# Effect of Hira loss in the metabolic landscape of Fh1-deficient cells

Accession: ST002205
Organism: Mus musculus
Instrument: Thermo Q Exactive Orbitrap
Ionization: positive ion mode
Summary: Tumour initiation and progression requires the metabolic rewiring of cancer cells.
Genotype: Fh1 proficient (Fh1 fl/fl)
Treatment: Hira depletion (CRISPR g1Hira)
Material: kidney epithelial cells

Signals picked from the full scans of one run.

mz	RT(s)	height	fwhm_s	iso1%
76.076	710	2.3e5	8	-
260.196	710	2.2e5	12	-
223.074	711	1.9e6	10	7
248.087	713	3.1e5	12	-
336.894	714	9.4e5	32	-
433.886	714	8.3e5	30	-
416.860	715	1.9e6	25	7
98.984	715	7.6e5	13	-
353.920	715	3.4e5	24	-
188.958	716	4.8e5	31	-
134.117	716	2.9e5	14	-
212.059	716	2.5e5	22	-
251.069	716	2.3e5	23	-
112.087	717	2.6e6	10	-
338.076	717	2.2e6	10	10
190.957	717	5.0e5	30	-
324.059	717	4.3e5	13	-
84.044	717	2.4e5	9	-
172.133	718	2.1e5	6	-
438.842	720	8.7e5	34	-
212.078	721	3.7e5	9	-
120.081	721	2.3e5	30	-
276.155	722	2.6e5	9	-
205.082	723	7.7e5	13	-
391.284	723	4.1e5	53	-
79.021	725	2.8e6	15	-
156.138	725	3.7e5	41	-
263.053	725	2.5e5	9	-
146.980	726	1.6e6	288	-
136.062	726	1.0e6	32	-
250.988	726	2.5e5	42	-
492.007	728	4.1e5	13	-
262.143	728	2.3e5	58	-
114.091	729	1.2e6	12	13
228.123	729	4.4e5	192	-
171.076	730	3.5e5	24	-
243.026	731	3.0e5	21	-
138.066	731	2.3e5	23	-
206.152	732	1.6e6	14	21
114.091	732	1.3e6	9	12
158.081	732	4.5e5	301	-
177.055	732	3.3e5	31	-
261.037	733	3.0e5	9	-
191.066	735	1.3e6	10	-
358.875	736	2.5e5	23	-
205.154	738	8.3e5	15	-
300.201	738	2.2e5	6	-
273.036	739	3.3e5	9	-
300.645	739	2.6e5	7	-
84.044	739	2.5e5	15	-
484.276	739	2.3e5	9	-
291.129	740	7.2e5	7	-
98.984	740	6.5e5	28	-
212.115	740	4.5e5	21	-
160.076	740	3.7e5	21	-
288.143	740	3.7e5	95	-
500.022	740	2.7e5	8	-
212.081	742	9.8e5	42	-
125.071	743	1.8e6	26	-
81.045	743	6.2e5	85	-
102.074	743	5.4e5	182	-
212.062	743	4.1e5	8	-
86.071	743	3.1e5	35	-
370.233	743	2.7e5	10	-
218.102	743	2.5e5	41	-
144.085	743	2.2e5	37	-
257.149	744	1.4e6	321	-
395.160	744	7.2e5	47	-
184.066	744	4.5e5	14	-
589.043	744	4.4e5	9	-
567.061	744	3.9e5	9	-
141.113	744	3.1e5	54	-
610.183	744	2.8e5	57	-
212.068	744	2.5e5	8	-
212.121	744	2.5e5	12	-
285.180	744	2.2e5	15	-
207.998	745	3.0e5	12	-
239.148	745	2.2e5	37	-
180.086	745	2.1e5	12	-
186.016	746	2.1e6	10	-
246.133	746	3.5e5	12	-
164.128	747	2.5e6	14	-
175.144	747	5.7e5	13	-
79.021	748	2.7e6	8	-
177.051	748	1.3e6	9	-
134.045	748	8.8e5	9	-
88.039	748	2.8e5	9	-
102.091	748	2.5e5	15	-
364.065	751	3.0e5	10	-
198.113	752	2.5e5	66	-
427.094	753	1.6e6	9	16
327.596	753	3.9e5	8	-
212.063	754	3.5e5	6	-
212.131	754	3.0e5	9	-
125.090	754	2.9e5	97	-
261.037	757	3.0e5	9	-
164.067	757	2.4e5	20	-
212.109	758	1.1e6	204	-
212.075	758	4.6e5	30	-
278.063	758	3.1e5	7	-
225.015	758	3.0e5	8	-
212.059	758	2.9e5	27	-
243.026	758	2.8e5	9	-
127.039	758	2.7e5	8	-
123.040	758	2.6e5	20	-
567.968	758	2.4e5	7	-
336.147	758	2.2e5	17	-
529.968	758	2.2e5	12	-
212.111	759	7.2e5	48	-
529.987	759	6.1e5	27	-
519.178	759	5.9e5	38	-
570.998	759	5.2e5	19	-
719.089	759	5.0e5	30	16
375.114	759	3.0e5	5	-
425.178	759	2.5e5	17	-
400.244	760	2.2e6	329	-
525.029	760	7.0e5	15	-
559.157	760	5.1e5	16	-
226.107	761	3.6e5	88	-
86.071	761	2.8e5	22	-
212.103	762	2.6e6	96	-
74.097	762	2.2e6	112	-
114.091	762	1.6e6	52	-
136.062	762	1.5e6	125	-
442.146	762	1.0e6	7	18
277.102	762	5.1e5	6	-
384.221	762	4.7e5	285	-
196.080	762	4.7e5	43	-
168.069	762	4.5e5	45	-
297.159	762	4.0e5	144	-
99.055	762	3.7e5	6	-
82.053	762	3.3e5	8	-
139.018	762	3.2e5	20	-
81.017	762	2.3e5	9	-
151.086	762	2.2e5	6	-
98.984	764	5.5e5	22	-
380.173	764	3.3e5	55	-
137.115	764	2.5e5	8	-
251.175	764	2.4e5	7	-
98.984	765	5.7e5	15	-
212.117	765	4.9e5	27	-
744.081	766	5.0e5	8	-
142.086	766	4.5e5	213	-
212.072	766	3.3e5	8	-
125.107	766	3.1e5	65	-
396.167	766	3.0e5	15	-
245.149	766	2.6e5	8	-
305.097	768	8.1e5	8	-
372.544	768	3.3e5	9	-
394.188	768	2.5e5	24	-
125.071	769	1.7e6	41	-
97.040	769	2.9e5	8	-
191.128	769	2.2e5	14	-
136.112	771	2.1e6	220	-
130.050	771	2.0e6	38	-
102.128	771	1.8e6	112	-
91.054	771	3.4e5	10	-
84.064	771	3.4e5	24	-
117.066	771	2.9e5	9	-
84.044	771	2.9e5	10	-
100.039	771	2.8e5	5	-
86.096	771	2.7e5	14	-
130.159	771	2.5e5	7	-
100.076	772	3.6e5	38	-
221.138	773	2.7e5	23	-
358.050	773	2.5e5	8	-
336.893	773	2.4e5	17	-
212.130	774	2.5e5	8	-
184.082	774	2.3e5	27	-
779.607	775	3.0e5	8	-
188.115	776	6.3e5	9	-
404.025	776	6.2e5	17	-
375.223	776	2.9e5	8	-
714.641	779	6.9e5	8	-
438.841	779	2.4e5	8	-
147.076	780	2.7e6	26	-
244.118	781	3.1e5	103	-
444.031	781	2.9e5	6	-
590.088	781	2.2e5	5	-
830.860	782	3.6e5	8	-
422.183	782	2.3e5	30	-
213.094	783	1.5e6	8	-
98.984	783	6.2e5	9	-
141.066	783	5.3e5	292	-
307.083	785	2.5e6	9	26
291.640	785	2.2e5	7	-
214.646	786	8.6e5	10	27
215.102	786	4.6e5	240	-
212.115	786	3.6e5	37	-
336.180	786	2.7e5	27	-
715.141	786	2.2e5	15	-
224.092	786	2.2e5	7	-
79.021	787	2.6e6	7	-
277.102	787	6.0e5	7	-
779.970	787	3.1e5	7	-
746.097	788	8.5e5	9	27
364.202	789	3.2e5	8	-
185.128	790	7.9e5	14	23
714.891	790	5.1e5	13	-
212.072	790	2.4e5	8	-
369.249	792	1.5e6	12	21
313.175	792	5.4e5	274	-
706.652	792	2.9e5	3	-
79.021	793	2.5e6	5	-
245.076	793	8.5e5	8	-
779.698	793	4.3e5	7	-
659.669	793	3.3e5	9	-
212.059	793	2.9e5	10	-
467.996	793	2.8e5	13	-
610.183	793	2.7e5	7	-
173.092	793	2.4e5	5	-
249.072	794	6.6e5	7	-
779.606	794	6.6e5	5	-
474.174	794	4.9e5	6	-
659.823	795	3.5e5	10	-
357.249	797	2.8e6	14	19
179.128	797	1.9e6	12	19
831.360	799	2.1e5	9	-
88.076	800	1.8e6	30	-
744.769	800	2.6e5	12	-
659.977	800	2.5e5	10	-
779.426	801	6.5e5	7	-
199.108	801	2.3e5	15	-
857.465	801	2.2e5	14	-
358.875	801	2.2e5	24	-
239.139	802	1.3e6	325	-
202.647	803	2.9e5	18	-
79.021	804	2.6e6	11	-
779.608	804	8.8e5	7	-
659.747	804	3.1e5	11	-
161.092	804	3.1e5	61	-
714.641	806	1.2e6	12	-
714.558	806	1.0e6	9	73
779.788	806	8.1e5	8	-
715.059	806	5.0e5	18	-
744.861	806	3.2e5	9	-
138.066	806	2.7e5	16	-
714.808	807	1.3e6	15	-
714.724	807	1.1e6	19	-
831.194	807	5.4e5	13	-
831.026	807	3.5e5	33	-
659.592	807	2.5e5	19	-
213.094	808	1.4e6	8	-
714.976	808	6.0e5	11	-
831.445	808	3.2e5	23	-
744.494	808	3.0e5	15	-
212.127	808	2.8e5	8	-
857.868	808	2.7e5	9	-
767.334	808	2.7e5	11	-
212.059	808	2.4e5	18	-
147.076	809	2.4e6	70	-
618.323	809	9.7e5	40	-
484.975	810	1.1e6	21	-
779.517	810	7.5e5	11	-
506.957	810	4.5e5	22	-
823.427	810	3.9e5	15	127
502.002	811	2.1e6	22	11
125.071	811	1.6e6	192	-
255.097	811	1.1e6	15	14
830.944	811	6.8e5	11	-
831.111	811	5.5e5	12	-
212.078	811	5.0e5	26	-
744.678	811	3.3e5	11	-
857.165	811	3.2e5	7	-
444.031	811	3.1e5	20	-
212.117	811	3.0e5	43	-
779.975	811	2.8e5	4	-
243.158	813	8.0e5	12	35
705.795	813	6.1e5	22	-
779.334	813	4.9e5	11	-
618.574	813	3.9e5	32	-
779.881	814	3.4e5	7	-
767.102	815	2.4e5	7	-
744.587	815	2.2e5	5	-
659.899	816	3.2e5	20	-
767.256	816	2.8e5	13	-
617.947	818	2.5e6	47	-
618.072	818	2.2e6	60	-
706.367	818	9.7e5	29	-
218.102	818	2.5e5	67	-
745.042	818	2.1e5	8	-
618.448	820	8.7e5	8	-
831.026	820	5.5e5	4	-
857.568	820	3.6e5	9	-
88.076	821	2.8e6	16	-
617.822	821	1.7e6	47	-
706.224	821	1.4e6	46	-
74.060	821	1.0e6	264	-
659.746	821	4.9e5	7	-
172.097	821	2.8e5	208	-
97.040	821	2.6e5	22	-
82.053	821	2.5e5	25	-
80.050	821	2.2e5	6	-
130.050	822	1.6e6	49	-
857.366	822	5.4e5	9	-
823.928	822	3.6e5	19	-
857.667	822	2.9e5	6	-
126.103	822	2.4e5	21	-
714.473	823	7.6e5	11	-
212.078	823	5.3e5	14	-
98.983	823	3.6e5	6	-
767.335	823	2.8e5	6	-
706.510	825	7.9e5	33	-
306.075	825	2.1e5	23	-
618.198	827	1.6e6	43	-
428.275	827	4.4e5	82	-
706.796	827	3.9e5	6	-
824.094	827	2.7e5	27	-
618.699	827	2.5e5	13	-
779.698	828	5.8e5	16	-
619.946	828	4.3e5	7	-
715.059	829	4.8e5	9	-
714.391	829	3.1e5	8	-
578.273	829	2.6e5	46	-
161.128	830	2.0e6	13	-
144.102	830	6.0e5	13	-
139.050	830	4.0e5	293	-
202.180	830	2.3e5	40	-
706.081	831	1.5e6	48	-
705.937	831	1.3e6	43	-
190.107	831	9.8e5	317	-
212.081	831	8.9e5	20	-
823.593	831	6.2e5	9	-
779.788	831	4.9e5	13	-
372.216	831	2.3e5	11	-
212.127	831	2.1e5	26	-
706.654	834	5.2e5	19	-
424.101	835	3.3e5	11	-
823.760	836	4.2e5	9	-
133.097	836	4.0e5	20	-
180.086	836	2.2e5	15	-
831.277	837	4.7e5	7	-
620.071	837	4.0e5	13	-
483.991	838	7.6e5	35	-
714.473	838	3.0e5	11	-
767.177	838	2.2e5	9	-
617.696	841	6.8e5	48	-
830.861	841	2.9e5	7	-
261.159	841	2.4e5	35	-
124.087	842	2.7e6	5	-
714.809	842	7.2e5	6	-
250.038	842	4.2e5	13	-
831.442	842	2.4e5	6	-
708.365	843	3.3e5	11	-
332.185	843	3.1e5	100	-
277.199	843	2.7e5	44	-
831.362	844	5.6e5	7	-
779.793	844	2.7e5	7	-
212.073	845	3.4e5	13	-
234.133	845	2.1e5	11	-
216.631	848	2.6e6	12	18
88.076	848	2.0e6	28	-
831.195	848	7.3e5	19	-
188.175	848	5.0e5	54	-
422.035	848	4.1e5	9	-
123.594	848	3.5e5	7	-
598.067	849	1.4e6	9	16
213.094	849	1.3e6	15	-
405.009	850	5.1e5	8	-
212.112	850	4.8e5	27	-
432.256	850	3.9e5	11	-
831.026	851	6.7e5	6	-
232.117	851	2.7e5	92	-
224.185	851	2.4e5	42	-
130.050	853	1.4e6	110	-
344.227	853	2.7e5	60	-
212.068	853	2.5e5	13	-
149.071	855	3.5e5	75	-
767.100	855	2.9e5	6	-
779.698	855	2.5e5	13	-
142.050	855	2.1e5	25	-
79.021	856	2.7e6	6	-
619.947	856	3.7e5	12	-
779.425	856	3.5e5	8	-
151.050	856	2.5e5	33	-
172.133	856	2.1e5	13	-
618.573	858	4.9e5	11	-
388.196	858	2.4e5	22	-
620.072	859	2.7e5	14	-
414.259	862	4.9e5	89	-
124.087	863	2.8e6	8	-
830.945	865	5.5e5	21	-
823.427	866	2.5e5	13	-
212.117	866	2.4e5	8	-
253.179	867	2.8e5	18	-
205.143	869	3.6e5	180	-
831.277	870	3.4e5	11	-
336.180	870	2.4e5	69	-
88.076	871	1.9e6	21	-
276.195	871	1.1e6	299	-
831.112	874	5.0e5	13	-
98.983	878	4.1e5	7	-
618.322	879	7.1e5	18	-
151.096	879	4.2e5	56	-
523.997	879	3.0e5	21	-
559.157	879	2.8e5	25	-
270.148	880	1.5e6	81	14
300.194	880	9.7e5	23	-
399.144	880	6.7e5	18	-
169.094	880	3.8e5	16	-
